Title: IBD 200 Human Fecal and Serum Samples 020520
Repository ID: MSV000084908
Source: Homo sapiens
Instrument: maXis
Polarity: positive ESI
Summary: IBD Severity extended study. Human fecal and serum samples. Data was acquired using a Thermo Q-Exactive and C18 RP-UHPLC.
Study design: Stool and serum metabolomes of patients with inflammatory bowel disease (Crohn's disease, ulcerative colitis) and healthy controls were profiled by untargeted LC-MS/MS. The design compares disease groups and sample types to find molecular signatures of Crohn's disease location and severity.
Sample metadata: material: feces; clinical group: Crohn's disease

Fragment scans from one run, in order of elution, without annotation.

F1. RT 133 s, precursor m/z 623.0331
623.031 100
540.007 75
477.989 29
558.017 19
475.993 15
393.970 15
415.972 12
455.988 11
541.009 9
413.975 8
331.952 7
351.961 5
457.980 4
478.990 4

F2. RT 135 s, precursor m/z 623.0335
623.032 100
540.006 75
477.989 26
558.016 23
393.972 13
475.994 13
455.989 13
415.973 11
541.006 7
331.954 7
413.978 6
457.985 5
559.018 4
478.988 4

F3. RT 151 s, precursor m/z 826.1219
622.029 100
188.070 27
205.096 24
623.031 21
189.078 4
644.012 3
204.087 3
456.677 3
624.025 3

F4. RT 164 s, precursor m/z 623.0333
623.032 100
540.006 73
477.988 27
558.018 26
475.995 13
455.988 12
393.972 12
541.011 9
413.978 9
351.959 7
415.971 7
331.953 6
457.988 5
289.945 3

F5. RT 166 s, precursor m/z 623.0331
623.031 100
540.006 83
477.990 37
558.016 27
475.995 15
393.971 14
455.987 13
415.972 10
541.008 10
331.954 8
413.980 7
457.985 6
351.959 6
478.988 5

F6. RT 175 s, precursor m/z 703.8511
644.010 100
645.030 13
618.808 11
204.092 5
619.302 5

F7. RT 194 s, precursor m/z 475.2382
116.070 100
136.074 87
132.101 83
86.098 75
194.090 59
312.911 52
171.149 51
202.128 45
331.873 44
226.121 44
91.054 42

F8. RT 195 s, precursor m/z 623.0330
623.032 100
540.006 75
558.016 25
477.990 24
393.971 13
475.994 12
455.988 11
413.977 9
541.007 9
415.976 7
331.955 7
351.961 5
457.984 5
353.952 3

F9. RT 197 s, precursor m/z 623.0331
623.031 100
540.005 76
477.988 26
558.017 24
475.994 16
393.972 14
455.989 14
415.974 11
541.008 9
413.977 9
331.952 7
457.981 6
289.943 5
353.955 4

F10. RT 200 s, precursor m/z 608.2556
213.123 100
296.198 90
197.127 37
395.264 21
169.132 19
297.197 18
116.072 11
198.132 8
214.129 7
396.265 6
70.067 6
367.273 5
302.149 5
299.169 5

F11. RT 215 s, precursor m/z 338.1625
338.160 100
312.913 49
175.119 40
177.102 40
87.047 39

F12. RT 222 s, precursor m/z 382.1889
382.188 100
380.176 8
86.095 5
379.678 5
110.070 5
152.057 4
379.180 4
89.059 3
314.210 3
376.200 2
133.970 2

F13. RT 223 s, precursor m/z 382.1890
382.187 100
120.082 11
297.888 10
379.679 8
110.074 8
331.186 8
74.936 8
193.923 7
333.933 7

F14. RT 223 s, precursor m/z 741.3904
741.389 100
644.018 2
286.158 2
554.021 2
130.052 2
596.080 2

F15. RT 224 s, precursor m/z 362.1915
362.190 100
360.176 34
120.081 33
359.697 26
244.131 19
84.961 19
87.044 17
360.678 16

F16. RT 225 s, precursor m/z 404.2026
404.200 100
277.094 3
401.189 3
89.060 2
402.201 2
120.086 2

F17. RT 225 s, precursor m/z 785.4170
785.413 100
449.225 1
70.066 1
764.431 1
388.165 1
478.961 1
622.017 1
782.414 1

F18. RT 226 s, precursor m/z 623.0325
623.032 100
540.006 80
477.989 28
558.016 26
475.990 19
393.972 12
455.987 12
541.011 11
413.975 10
415.971 8
331.956 7
559.020 5
351.962 5
289.943 4

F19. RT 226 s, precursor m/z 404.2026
404.201 100
401.696 7
402.198 3
69.036 3
120.082 3
280.148 3
159.097 2
263.068 2
305.170 2

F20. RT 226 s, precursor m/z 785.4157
785.412 100
136.076 3
764.452 2

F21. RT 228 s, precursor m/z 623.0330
623.032 100
540.006 77
477.990 26
558.018 25
393.969 16
475.993 14
455.986 13
413.978 9
541.009 8
415.972 8
353.958 5
331.952 5
351.961 4
559.019 3

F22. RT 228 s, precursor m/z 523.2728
523.274 100
520.765 12
521.258 12
520.259 12
143.118 8
313.178 7
521.190 6
185.167 6
165.052 6
120.076 5
123.042 5

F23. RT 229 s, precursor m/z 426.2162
426.214 100
423.206 3
423.708 3
120.081 2
250.095 1
234.121 1
89.062 1
355.186 1
147.083 1
328.148 1
349.125 1
133.088 1
225.047 1
260.104 1

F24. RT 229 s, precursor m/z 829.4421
829.440 100
181.023 3
666.392 2
826.199 2

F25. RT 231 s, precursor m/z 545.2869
545.285 100
542.278 13
542.775 7
543.274 3
537.286 3
217.115 3
536.755 3
387.459 2

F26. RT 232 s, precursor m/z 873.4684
873.468 100
251.123 4
706.030 4
621.107 3
181.023 3
733.817 3

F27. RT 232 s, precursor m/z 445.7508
229.153 100
263.134 67
347.170 66
304.142 65
133.093 63
421.220 61
299.136 60
120.078 53
309.124 53
204.110 51
241.071 51

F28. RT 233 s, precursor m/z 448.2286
448.228 100
445.217 5
263.138 4
445.722 3
173.128 2
133.087 2
446.223 2
86.099 2
208.097 2
264.139 2
124.077 2
72.080 2
393.204 2
403.129 2

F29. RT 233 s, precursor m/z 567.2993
567.299 100
564.292 9
339.164 5
229.154 5
564.793 4
565.296 3
287.055 3
243.145 2
133.085 2
242.149 2
177.111 2
89.063 2
214.156 2
155.068 2

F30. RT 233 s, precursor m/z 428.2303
428.231 100
426.210 28
426.710 9
425.726 8
193.088 7
403.239 6
140.069 6
330.927 6
89.060 6
274.985 5

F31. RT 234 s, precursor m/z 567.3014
567.299 100
564.790 8
564.292 8
339.170 4
565.290 4
89.060 3
101.073 3
287.149 2
304.162 2
229.153 2
213.122 2
159.096 2
180.101 2
394.202 2

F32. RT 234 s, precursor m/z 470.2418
470.240 100
467.734 5
467.232 5
133.088 3
86.095 2
468.233 2
437.235 2
233.164 1
371.108 1
111.043 1
388.981 1
373.173 1
348.174 1
130.086 1

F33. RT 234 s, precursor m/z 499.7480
201.123 100
380.148 22
229.120 21
278.152 18
136.074 16
478.218 15
84.082 9
493.219 9
86.098 8
245.143 7
474.226 7
202.127 7
233.077 7
104.055 6

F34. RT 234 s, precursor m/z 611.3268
611.325 100
608.317 18
608.823 12
166.086 5
373.851 4
481.259 4
204.083 4

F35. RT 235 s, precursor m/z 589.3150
589.313 100
586.306 9
133.087 7
586.804 6
587.306 4
362.168 4
587.809 3
177.109 2
231.126 2
346.191 2
263.140 2
89.060 2
81.032 2
314.174 2

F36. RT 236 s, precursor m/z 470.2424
470.241 100
215.140 4
434.985 4
463.185 4
219.110 4
227.102 4
417.216 3
330.148 3
124.077 3
201.128 3
467.733 3
230.114 3
468.241 3
229.121 3

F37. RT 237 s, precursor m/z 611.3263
611.326 100
608.316 13
608.814 7
609.324 2
301.071 2
303.085 2
133.084 2
177.115 1
89.060 1
221.137 1
243.121 1
87.047 1
302.070 1
287.150 1

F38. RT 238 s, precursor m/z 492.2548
492.255 100
489.747 9
489.236 5
229.155 5
206.078 3
319.126 3
481.751 3

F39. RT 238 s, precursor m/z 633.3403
633.338 100
630.324 13
133.084 12
177.109 8
630.828 8
89.060 6
327.200 6
631.332 5
217.106 4
283.175 4
375.199 4
500.258 3
289.166 3
437.234 3

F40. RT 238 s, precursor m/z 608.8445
89.060 100
177.110 43
481.260 40
283.180 40
437.238 39
261.134 38
287.145 38
303.091 34
463.121 25
217.101 24
349.185 24
393.212 23
442.952 22
133.087 21

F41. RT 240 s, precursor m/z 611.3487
133.086 100
89.060 77
177.112 59
87.043 32
239.148 25
283.176 22
95.048 21
287.150 20
155.069 17
375.195 17
178.115 15
243.125 15
175.095 15
609.330 14

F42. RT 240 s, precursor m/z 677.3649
677.365 100
674.354 14
133.086 4
674.858 4
675.848 3
525.289 3
437.253 2
622.025 2
95.047 2
675.350 2

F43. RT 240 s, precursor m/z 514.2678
514.266 100
511.261 9
512.304 8
86.096 6
512.255 4
442.022 4
116.074 4
70.067 4
481.284 3
489.170 3
310.076 3

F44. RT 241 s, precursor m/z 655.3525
655.350 100
652.340 11
652.843 11
89.061 4
133.086 2
653.846 2
653.349 2
644.362 1
177.111 1
437.238 1
349.182 1
305.150 1
360.191 1
261.125 1

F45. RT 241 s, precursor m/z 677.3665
677.363 100
133.085 24
674.355 13
177.113 10
89.063 8
239.145 7
674.858 6
283.171 5
675.355 5
675.855 4
199.098 4
674.269 3
629.961 3
437.238 3

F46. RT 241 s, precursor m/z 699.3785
699.376 100
696.366 15
696.874 14
644.008 9
697.366 8
133.088 7
177.108 6
89.062 4
331.180 3
688.736 3
623.846 2
136.073 2
655.848 2

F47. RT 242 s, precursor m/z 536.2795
536.280 100
534.272 10
527.985 5
335.550 4

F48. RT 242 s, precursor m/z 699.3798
699.379 100
696.368 20
696.866 14
133.086 13
644.010 13
697.366 7
177.112 5
89.064 4
305.157 4
622.032 4
87.044 3
283.173 3
697.872 3
111.047 3

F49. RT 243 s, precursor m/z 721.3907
721.389 100
718.378 16
718.884 8
177.115 4
622.033 4
719.378 4
132.102 4
710.394 3
305.158 3
708.360 3
658.004 3
412.691 3
244.128 3
143.122 2

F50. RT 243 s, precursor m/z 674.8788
133.086 100
89.061 81
177.113 51
666.381 43
437.237 36
569.321 30
305.152 26
666.870 23
175.092 22
349.182 19
657.365 19
327.197 18
195.123 17
87.043 17

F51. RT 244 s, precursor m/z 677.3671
677.364 100
133.086 18
674.352 14
674.859 8
177.110 5
89.061 4
302.152 4
437.234 3
675.360 3
283.177 2
331.168 2
327.204 2
239.148 2
287.145 2

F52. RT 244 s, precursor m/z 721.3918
721.389 100
718.383 13
133.085 11
718.883 9
719.386 8
177.109 5
710.867 4
89.061 4
371.223 4
419.240 4
283.178 4
331.172 4
463.253 3
239.150 3

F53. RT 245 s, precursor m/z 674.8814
133.086 100
89.061 60
302.150 43
177.111 34
287.146 18
221.137 16
137.059 14
155.068 14
157.087 13
327.197 11
199.099 11
507.287 10
87.043 10
243.123 10

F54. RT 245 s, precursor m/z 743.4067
743.403 100
133.085 21
740.394 13
177.110 13
740.894 12
741.410 9
644.006 7
89.061 6
416.264 5
415.255 5
740.948 5
677.876 5
710.381 4
287.147 4

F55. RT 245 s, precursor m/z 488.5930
488.591 100
486.583 51
486.923 35
393.213 13
437.232 12
263.134 9
481.264 8
180.107 7
287.140 7
439.108 6
347.096 6
448.741 6
177.111 6
470.179 6

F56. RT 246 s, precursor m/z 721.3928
721.390 100
133.085 12
718.384 12
89.061 7
718.885 6
177.111 6
719.383 6
710.406 3
375.199 2
393.206 2
175.097 2
134.088 2
131.072 2
719.879 1

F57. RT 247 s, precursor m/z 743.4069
743.402 100
740.390 12
133.086 9
740.897 7
741.393 7
305.160 4
177.111 3
166.091 3
415.252 3
419.223 3
175.098 2
283.177 2
327.195 2
622.026 2

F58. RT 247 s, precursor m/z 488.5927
488.592 100
486.919 75
486.586 29
437.235 27
481.255 17
133.085 16
177.112 16
305.166 11
230.164 11
318.143 10
261.132 9
89.058 9
393.206 8
368.134 8

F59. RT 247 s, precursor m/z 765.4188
765.414 100
133.085 15
177.111 15
762.411 14
762.911 12
763.307 10
89.061 9
763.437 9
349.177 8
437.237 8
327.200 7
739.964 7
754.425 7
754.918 5

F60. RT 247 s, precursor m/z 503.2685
503.266 100
501.260 46
501.591 16
481.262 7
133.086 6
393.206 5
177.113 5
349.181 5
302.151 5
274.126 4
110.066 4
287.154 4
461.235 4
336.170 4

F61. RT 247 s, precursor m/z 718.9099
133.085 100
177.112 48
89.061 33
327.202 15
710.905 13
283.173 12
331.177 12
710.405 12
437.227 11
199.094 11
349.180 10
375.202 10
113.061 9
371.233 9

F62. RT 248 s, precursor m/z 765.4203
765.415 100
133.085 16
762.403 13
177.113 8
762.911 6
89.061 5
754.425 4
763.416 4
763.454 3
393.212 3
221.136 2
305.152 2
721.956 2
243.120 2

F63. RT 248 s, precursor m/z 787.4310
787.426 100
784.934 12
784.420 11
133.086 9
89.061 8
177.109 8
644.003 6
459.283 6
676.748 5
776.430 5
283.180 5
349.177 5
415.257 4

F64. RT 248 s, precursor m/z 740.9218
133.085 100
177.111 50
89.061 44
644.009 22
283.177 21
327.206 20
419.230 15
287.152 14
733.411 13
199.091 13
316.185 12
393.211 12
463.257 12
622.026 11

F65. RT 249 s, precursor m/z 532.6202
532.615 100
530.607 36
89.060 18
530.943 15
349.186 9
177.055 7
437.240 7
481.256 6
133.083 6
375.212 6
393.205 5
516.274 4
525.290 4
334.207 4

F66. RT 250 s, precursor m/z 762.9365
133.087 100
177.114 70
327.197 31
221.140 27
419.223 25
89.059 25
265.161 22
754.435 19
754.935 18
287.148 16
437.250 16
140.067 14
175.095 14
243.119 14

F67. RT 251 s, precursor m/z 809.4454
809.444 100
806.431 17
133.086 16
806.937 9
807.940 7
807.463 5
178.116 5
415.259 5
177.108 5
798.459 4
798.967 4

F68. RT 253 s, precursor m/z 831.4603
831.454 100
828.951 20
133.085 13
829.445 13
177.112 12
644.006 11
828.453 9
239.147 8
459.277 6
741.719 6

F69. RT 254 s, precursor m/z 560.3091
133.086 100
89.061 55
305.158 46
481.260 46
525.288 39
131.069 30
177.114 24
173.074 22
437.245 21
99.046 19
393.201 19
438.251 18
199.095 17
349.180 17

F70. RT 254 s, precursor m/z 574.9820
525.289 100
574.983 69
349.182 66
569.323 66
133.088 60
393.208 43
572.034 40
144.078 39
89.061 37
481.245 34
305.163 31
526.289 30
573.249 29
437.236 29

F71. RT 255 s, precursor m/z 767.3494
519.197 100
765.336 49
767.349 39
520.198 16
521.207 13
641.258 7
642.269 6
747.326 4
643.268 4
640.246 4
221.138 3
644.275 3
622.026 3
89.060 3

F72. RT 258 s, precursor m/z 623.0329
623.032 100
540.006 84
477.990 33
558.019 30
475.994 19
393.970 17
455.988 16
415.972 11
541.009 10
413.978 7
331.953 7
351.962 5
457.983 5
478.985 4

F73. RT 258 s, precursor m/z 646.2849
644.011 100
557.095 11
646.283 10
89.062 7
221.137 5
627.823 4
131.073 4
423.375 4
489.027 3
517.919 3

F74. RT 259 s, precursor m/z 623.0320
623.031 100
540.006 90
558.018 27
477.991 24
393.972 15
475.995 14
455.987 13
541.011 10
415.972 9
413.975 9
331.956 5
351.959 5
457.985 4
478.989 4

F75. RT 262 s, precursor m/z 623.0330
623.033 100
540.007 76
477.991 27
558.016 21
475.995 13
393.971 13
455.988 10
415.972 8
541.008 8
413.979 7
331.954 5
351.962 4

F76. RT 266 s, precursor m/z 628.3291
247.111 100
229.156 23
625.037 13
70.066 12
248.115 11
249.110 9
622.026 8
360.200 7
415.231 7
230.150 5
626.031 5
343.235 4

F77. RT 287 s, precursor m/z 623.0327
623.032 100
540.006 79
477.988 25
558.018 24
475.992 14
393.970 13
455.988 11
541.006 8
415.972 7
413.977 7
331.953 7
351.961 7
457.985 3

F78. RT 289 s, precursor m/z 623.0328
623.032 100
540.006 92
477.988 34
558.016 24
393.969 17
475.994 16
455.985 13
415.973 11
413.977 11
541.008 9
331.953 6
351.960 6
559.021 5
289.944 4

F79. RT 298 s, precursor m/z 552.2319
413.236 100
395.223 78
493.193 61
511.203 49
431.246 36
396.232 22
414.238 22
494.194 21
529.212 12
512.202 11
449.257 11
432.246 11
495.193 8
357.278 7

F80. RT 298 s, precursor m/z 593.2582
511.203 100
493.192 90
413.236 85
395.225 57
431.245 43
529.216 35
414.239 28
494.196 25
512.205 25
396.229 15
432.255 12
513.206 12
449.256 10
530.219 9

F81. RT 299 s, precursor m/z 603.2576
246.980 100
228.969 84
180.100 22
513.203 16
164.924 14
480.129 13
493.185 12
511.215 12
301.146 12
395.227 9
248.976 9
303.139 9
431.237 9
229.197 8

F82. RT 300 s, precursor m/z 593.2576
511.204 100
493.193 86
413.235 79
395.226 44
529.213 43
431.249 38
512.207 29
494.195 27
414.238 23
396.228 15
432.249 12
530.213 9
449.259 9
513.205 9

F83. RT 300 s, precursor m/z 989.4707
517.218 100
518.222 20
142.938 20
357.282 14
535.235 11
358.281 10
519.219 8
511.200 8
493.198 7
494.187 7
851.472 6
751.108 6
495.193 6
379.258 5

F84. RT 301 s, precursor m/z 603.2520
228.969 100
246.980 52
357.274 12
180.101 12
301.155 10
303.132 10
511.207 9
149.012 8
299.146 7
493.187 7
229.966 7
478.194 7
558.955 7
135.118 6

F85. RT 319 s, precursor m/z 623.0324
623.031 100
540.006 71
477.990 27
558.017 23
455.985 13
475.994 11
415.974 10
393.969 9
541.009 9
413.977 8
351.960 6
331.951 5
457.986 5
289.943 3

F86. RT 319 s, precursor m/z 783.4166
783.416 100
664.223 7
645.750 5

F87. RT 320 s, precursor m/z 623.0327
623.033 100
540.006 89
558.016 28
477.990 27
475.994 15
455.989 14
415.972 12
393.971 11
413.977 9
541.010 8
331.953 6
351.961 6
289.943 4
457.987 4

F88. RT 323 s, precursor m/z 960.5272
441.372 100
423.362 83
163.060 35
442.377 32
424.366 29
599.393 26
617.402 10
339.091 10
203.178 10
141.019 9
321.080 9
600.404 8
159.028 8
145.049 8

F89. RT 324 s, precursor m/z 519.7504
279.056 100
499.236 90
499.739 62
497.082 48
423.081 32
441.088 30
498.082 27
500.235 21
508.241 21
252.042 15
437.064 10
203.178 9
215.179 8
175.149 8

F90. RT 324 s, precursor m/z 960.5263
441.372 100
423.363 65
163.060 34
442.378 27
599.392 22
424.366 21
600.401 9
141.019 9
217.194 8
635.419 8
321.082 8
203.179 8
177.042 8
145.050 6

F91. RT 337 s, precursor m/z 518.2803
431.247 100
467.268 89
449.257 80
413.237 57
395.226 30
468.271 29
450.260 22
432.249 20
414.240 13
451.264 6
396.227 6
433.254 5
485.279 4
469.270 4
